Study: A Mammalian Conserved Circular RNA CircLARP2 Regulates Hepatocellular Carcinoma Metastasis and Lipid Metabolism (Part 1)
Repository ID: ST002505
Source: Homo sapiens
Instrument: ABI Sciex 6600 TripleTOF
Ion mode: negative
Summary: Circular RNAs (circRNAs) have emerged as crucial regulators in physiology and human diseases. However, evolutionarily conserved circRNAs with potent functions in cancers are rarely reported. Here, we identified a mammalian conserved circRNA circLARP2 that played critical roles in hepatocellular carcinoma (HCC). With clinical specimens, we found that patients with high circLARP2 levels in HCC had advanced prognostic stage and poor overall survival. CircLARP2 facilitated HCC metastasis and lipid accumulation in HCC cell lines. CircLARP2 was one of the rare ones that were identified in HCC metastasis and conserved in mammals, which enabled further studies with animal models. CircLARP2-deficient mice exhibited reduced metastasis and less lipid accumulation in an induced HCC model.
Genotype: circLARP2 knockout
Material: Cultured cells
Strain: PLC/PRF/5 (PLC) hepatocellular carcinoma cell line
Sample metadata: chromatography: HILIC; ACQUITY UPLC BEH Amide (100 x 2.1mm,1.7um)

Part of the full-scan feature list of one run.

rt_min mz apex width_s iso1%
3.83 259.132 5.2e3 6 -
3.83 123.057 4.7e3 6 -
3.83 177.034 4.1e3 4 -
3.83 385.245 3.3e3 5 -
3.83 279.135 3.3e3 3 -
3.83 194.047 3.0e3 5 -
3.83 196.028 2.7e3 3 -
3.83 293.114 2.4e3 3 -
3.83 119.050 2.4e3 4 -
3.83 316.133 2.3e3 5 -
3.83 751.437 2.2e3 5 52
3.83 79.957 1.7e3 4 -
3.83 158.081 1.6e3 4 -
3.83 157.063 1.5e3 3 -
3.83 125.074 1.5e3 4 -
3.83 162.021 1.2e3 6 -
3.83 199.071 1.1e3 5 -
3.84 522.281 7.6e3 3 31
3.84 128.892 7.2e3 14 15
3.84 144.869 6.2e3 18 -
3.84 146.866 5.6e3 19 -
3.84 153.066 5.2e3 6 -
3.84 124.991 5.1e3 4 -
3.84 123.055 4.9e3 5 -
3.84 269.057 3.9e3 5 -
3.84 100.002 3.7e3 4 -
3.84 210.017 2.6e3 3 -
3.84 215.143 2.6e3 3 -
3.84 345.061 2.3e3 7 -
3.84 836.490 1.8e3 5 -
3.84 825.944 1.6e3 3 -
3.84 405.212 1.2e3 4 -
3.84 163.840 1.1e3 4 -
3.84 347.057 1.0e3 5 -
3.85 218.104 7.6e3 3 -
3.85 300.041 7.2e3 5 19
3.85 316.076 5.6e3 3 -
3.85 132.886 4.0e3 15 -
3.85 319.026 3.7e3 3 -
3.85 819.463 3.3e3 4 60
3.85 621.306 3.2e3 4 -
3.85 300.193 3.0e3 5 -
3.85 279.066 2.9e3 4 -
3.85 195.035 2.7e3 3 -
3.85 233.073 2.5e3 5 -
3.85 834.473 2.3e3 3 -
3.85 78.959 2.0e3 4 -
3.85 808.454 2.0e3 3 -
3.85 116.929 1.8e3 3 -
3.85 258.053 1.5e3 4 -
3.85 137.026 1.3e3 4 -
3.85 571.291 1.2e3 5 -
3.85 159.846 1.2e3 4 -
3.85 150.056 1.0e3 4 -
3.86 136.892 9.0e3 3 -
3.86 115.020 5.3e3 5 -
3.86 74.024 4.4e3 3 -
3.86 99.925 2.9e3 5 -
3.86 257.043 1.6e3 3 -
3.86 108.903 1.2e3 3 -
3.87 162.839 9.1e3 4 -
3.87 164.835 3.5e3 3 -
3.87 568.269 3.0e3 5 -
3.87 259.076 2.6e3 3 -
3.88 160.841 9.1e3 5 -
3.88 246.993 5.8e3 5 -
3.88 61.989 5.8e3 5 -
3.88 243.968 4.0e3 5 -
3.88 186.463 3.6e3 5 -
3.88 269.051 3.0e3 6 -
3.88 201.800 2.7e3 3 -
3.89 87.009 6.8e3 5 -
3.89 262.966 5.9e3 3 -
3.90 88.753 8.3e3 5 -
3.90 71.014 7.6e3 4 -
3.90 111.018 4.9e3 4 -
3.90 255.819 1.6e3 3 -
3.91 155.010 4.8e3 6 -
3.91 307.036 4.5e3 6 -
3.91 599.316 2.7e3 5 -
3.93 524.298 2.8e3 11 -
3.93 323.105 1.4e3 4 -
3.94 162.956 6.1e3 7 -
3.94 418.928 2.9e3 5 -
3.94 290.942 1.2e3 4 -
3.95 472.989 5.4e3 4 -
3.95 259.997 2.4e3 6 -
3.96 344.999 4.7e3 4 -
3.96 243.062 2.2e3 4 -
3.96 474.985 1.8e3 4 -
3.98 442.976 3.0e3 4 -
3.98 164.954 2.1e3 5 -
3.98 382.073 1.7e3 3 -
3.98 420.913 1.3e3 6 -
3.98 388.918 1.1e3 5 -
3.99 254.087 4.5e3 3 -
3.99 621.305 4.4e3 4 38
3.99 142.974 4.3e3 4 -
3.99 623.317 2.7e3 6 -
3.99 352.065 2.1e3 6 -
